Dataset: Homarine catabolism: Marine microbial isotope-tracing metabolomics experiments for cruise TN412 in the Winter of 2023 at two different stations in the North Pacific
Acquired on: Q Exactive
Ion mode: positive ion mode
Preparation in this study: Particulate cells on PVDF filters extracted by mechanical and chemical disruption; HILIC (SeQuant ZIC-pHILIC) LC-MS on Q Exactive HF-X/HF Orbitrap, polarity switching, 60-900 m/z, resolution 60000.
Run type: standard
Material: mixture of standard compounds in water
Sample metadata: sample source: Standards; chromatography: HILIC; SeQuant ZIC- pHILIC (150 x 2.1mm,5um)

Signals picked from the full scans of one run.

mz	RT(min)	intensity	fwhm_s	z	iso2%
236.074	0.08	1.8e5	5	-	-
230.085	0.08	1.6e5	5	-	-
72.045	0.08	1.6e5	4	-	-
96.045	0.08	1.4e5	7	-	-
88.040	0.08	1.2e5	3	-	-
84.081	0.08	8.7e4	5	-	-
68.050	0.08	7.9e4	7	-	-
88.022	0.08	6.2e4	10	-	-
134.063	0.08	5.8e4	8	-	-
227.344	0.08	3.8e4	7	-	-
94.066	0.10	1.6e5	13	-	-
213.077	0.10	1.5e5	7	-	-
160.097	0.10	1.3e5	5	-	-
199.169	0.10	1.1e5	4	-	-
215.164	0.10	1.1e5	4	-	-
95.019	0.10	9.5e4	10	-	-
175.054	0.10	7.3e4	5	-	-
174.113	0.12	1.5e5	4	-	-
128.144	0.12	1.4e5	5	-	-
131.118	0.12	1.2e5	5	-	-
144.138	0.12	8.8e4	5	-	-
142.123	0.12	4.5e4	5	-	-
369.135	0.13	9.4e4	24	-	-
423.156	0.13	6.5e4	4	-	-
382.130	0.13	3.7e4	23	-	-
340.268	0.15	9.2e4	62	-	-
354.099	0.15	8.7e4	23	-	-
107.967	0.15	6.4e4	28	-	-
151.012	0.16	3.8e4	25	-	-
407.150	0.16	3.6e4	22	-	-
213.094	0.16	3.2e4	13	-	-
451.280	0.16	2.7e4	14	-	-
67.042	0.18	5.7e4	42	-	-
381.384	0.18	3.1e4	7	-	-
286.212	0.20	5.4e4	65	-	-
433.255	0.20	4.3e4	15	-	-
108.081	0.21	6.5e4	26	-	-
435.182	0.21	5.3e4	34	-	-
195.123	0.21	2.5e4	7	-	-
144.928	0.23	8.9e4	51	-	-
149.014	0.23	8.3e4	25	-	-
431.384	0.23	3.6e4	20	-	-
393.110	0.23	2.6e4	23	-	-
108.045	0.23	2.3e4	8	-	-
89.108	0.24	1.2e5	85	-	-
223.096	0.24	2.5e4	8	-	-
106.066	0.26	2.3e4	8	-	-
239.149	0.28	2.4e4	22	-	-
151.112	0.29	2.8e4	22	-	-
274.910	0.31	1.0e5	39	-	-
358.234	0.31	9.7e4	99	-	-
250.892	0.31	2.5e4	9	-	-
310.061	0.31	2.3e4	13	-	-
169.122	0.31	2.3e4	28	-	-
168.946	0.32	1.1e5	50	-	-
312.229	0.32	4.8e4	35	-	-
112.421	0.32	4.3e4	19	-	-
318.900	0.32	4.1e4	16	-	-
273.127	0.32	2.9e4	8	-	-
153.091	0.32	2.6e4	8	-	-
358.201	0.32	2.5e4	17	-	-
93.041	0.34	6.8e4	36	-	-
273.254	0.34	2.8e4	22	-	-
362.093	0.35	8.2e4	28	-	-
122.097	0.35	5.3e4	27	-	-
96.045	0.35	2.8e4	28	-	-
164.921	0.35	2.6e4	11	-	-
208.191	0.35	2.4e4	24	-	-
236.113	0.35	2.3e4	18	-	-
398.994	0.37	4.0e4	14	-	-
177.055	0.37	2.8e4	19	-	-
380.875	0.38	2.6e4	30	-	-
88.113	0.41	1.4e5	79	-	-
340.882	0.41	5.1e4	34	-	-
157.097	0.41	2.9e4	17	-	-
319.895	0.43	5.9e4	8	-	-
296.918	0.43	3.9e4	18	-	-
152.047	0.43	3.2e4	23	-	-
144.081	0.43	2.6e4	17	-	-
475.298	0.43	2.4e4	11	-	-
149.117	0.45	7.0e4	75	-	-
429.279	0.45	5.4e4	86	-	-
117.066	0.45	2.6e4	9	-	-
73.065	0.46	6.8e4	18	-	-
532.439	0.46	4.8e4	33	-	-
98.061	0.46	2.6e4	19	-	-
250.891	0.48	2.5e4	8	-	-
213.160	0.49	2.3e4	19	-	-
66.035	0.51	4.3e4	31	-	-
112.200	0.51	3.1e4	44	-	-
127.112	0.51	3.0e4	9	-	-
258.157	0.51	2.4e4	8	-	-
708.512	0.52	3.5e4	27	-	-
139.018	0.52	3.1e4	40	-	-
230.140	0.52	2.7e4	16	-	-
273.127	0.54	2.9e4	9	-	-
167.107	0.54	2.6e4	23	-	-
362.023	0.57	6.3e4	36	-	-
324.217	0.57	3.4e4	30	-	-
358.201	0.57	3.4e4	6	-	-
341.037	0.57	2.4e4	13	-	-
253.924	0.58	3.7e4	22	-	-
142.123	0.58	2.8e4	20	-	-
125.090	0.58	2.5e4	8	-	-
104.037	0.58	2.5e4	7	-	-
144.138	0.58	2.4e4	7	-	-
141.114	0.60	2.8e4	29	-	-
153.091	0.60	2.7e4	24	-	-
431.384	0.62	3.0e4	6	-	-
114.113	0.62	2.8e4	12	-	-
64.017	0.63	6.1e4	24	-	-
112.421	0.63	4.0e4	17	-	-
134.064	0.63	3.7e4	41	-	-
101.060	0.63	2.9e4	25	-	-
97.040	0.63	2.7e4	17	-	-
310.061	0.63	2.6e4	15	-	-
708.511	0.68	3.7e4	19	-	-
313.997	0.68	2.9e4	6	-	-
234.185	0.68	2.8e4	26	-	-
265.104	0.68	2.7e4	35	-	-
215.088	0.71	2.9e4	20	-	-
112.421	0.72	5.5e4	6	-	-
110.072	0.72	2.7e4	26	-	-
106.053	0.72	2.4e4	14	-	-
163.075	0.72	2.3e4	20	-	-
473.198	0.74	1.0e5	52	-	-
136.112	0.74	2.8e4	21	-	-
402.016	0.75	3.4e4	32	-	-
230.916	0.75	2.7e4	23	-	-
111.081	0.75	2.5e4	7	-	-
112.062	0.75	2.4e4	17	-	-
112.024	0.77	4.0e4	58	-	-
181.122	0.77	2.5e4	14	-	-
433.255	0.78	3.0e4	19	-	-
112.087	0.80	4.9e4	6	-	-
239.149	0.80	2.9e4	53	-	-
324.217	0.80	2.9e4	22	-	-
240.171	0.80	2.8e4	12	-	-
334.944	0.80	2.7e4	17	-	-
340.041	0.80	2.4e4	11	-	-
93.045	0.81	3.2e4	44	-	-
196.080	0.81	2.8e4	17	-	-
145.986	0.81	2.8e4	25	-	-
335.978	0.81	2.7e4	11	-	-
89.060	0.83	3.2e4	32	-	-
318.027	0.83	2.5e4	6	-	-
226.053	0.83	2.4e4	11	-	-
342.107	0.85	5.2e4	57	-	-
112.087	0.86	6.0e4	8	-	-
112.421	0.86	4.5e4	5	-	-
402.016	0.86	2.9e4	15	-	-
127.112	0.86	2.5e4	6	-	-
358.201	0.88	2.8e4	31	-	-
138.066	0.89	3.2e4	38	-	-
141.113	0.91	3.0e4	62	-	-
359.237	0.91	2.3e4	9	-	-
398.994	0.92	3.4e4	38	-	-
431.385	0.94	3.2e4	24	-	-
104.037	0.94	2.7e4	18	-	-
142.123	0.94	2.4e4	8	-	-
340.882	0.95	3.4e4	13	-	-
394.190	0.95	3.1e4	12	-	-
285.181	0.95	2.7e4	41	-	-
215.164	0.95	2.6e4	50	-	-
114.128	0.95	2.5e4	34	-	-
341.037	0.97	2.5e4	6	-	-
340.348	0.97	2.4e4	14	-	-
125.090	0.98	2.5e4	20	-	-
112.421	1.00	4.7e4	17	-	-
82.053	1.00	4.4e4	21	-	-
73.077	1.00	2.9e4	47	-	-
96.045	1.00	2.7e4	16	-	-
96.081	1.01	1.1e5	6	-	-
134.064	1.01	3.6e4	21	-	-
67.055	1.03	8.2e4	50	-	-
256.059	1.03	4.7e4	84	-	-
112.081	1.04	2.6e4	17	-	-
362.984	1.07	3.2e4	36	-	-
164.136	1.09	3.5e4	16	-	-
341.037	1.09	2.5e4	7	-	-
112.087	1.11	6.7e4	48	-	-
215.077	1.11	3.3e4	52	-	-
288.013	1.11	3.1e4	68	-	-
111.805	1.12	5.6e4	47	-	-
95.019	1.12	3.0e4	47	-	-
166.975	1.14	5.6e4	47	-	-
213.094	1.14	3.6e4	53	-	-
213.160	1.14	2.8e4	24	-	-
230.916	1.14	2.6e4	26	-	-
536.165	1.15	3.5e4	11	-	-
92.058	1.15	2.4e4	20	-	-
101.060	1.17	2.8e4	26	-	-
117.066	1.17	2.7e4	17	-	-
270.038	1.17	2.6e4	20	-	-
435.182	1.17	2.5e4	16	-	-
116.017	1.18	4.6e4	79	-	-
436.342	1.20	6.5e4	110	-	-
112.421	1.20	4.5e4	6	-	-
702.212	1.20	4.0e4	6	-	-
252.025	1.20	3.9e4	8	-	-
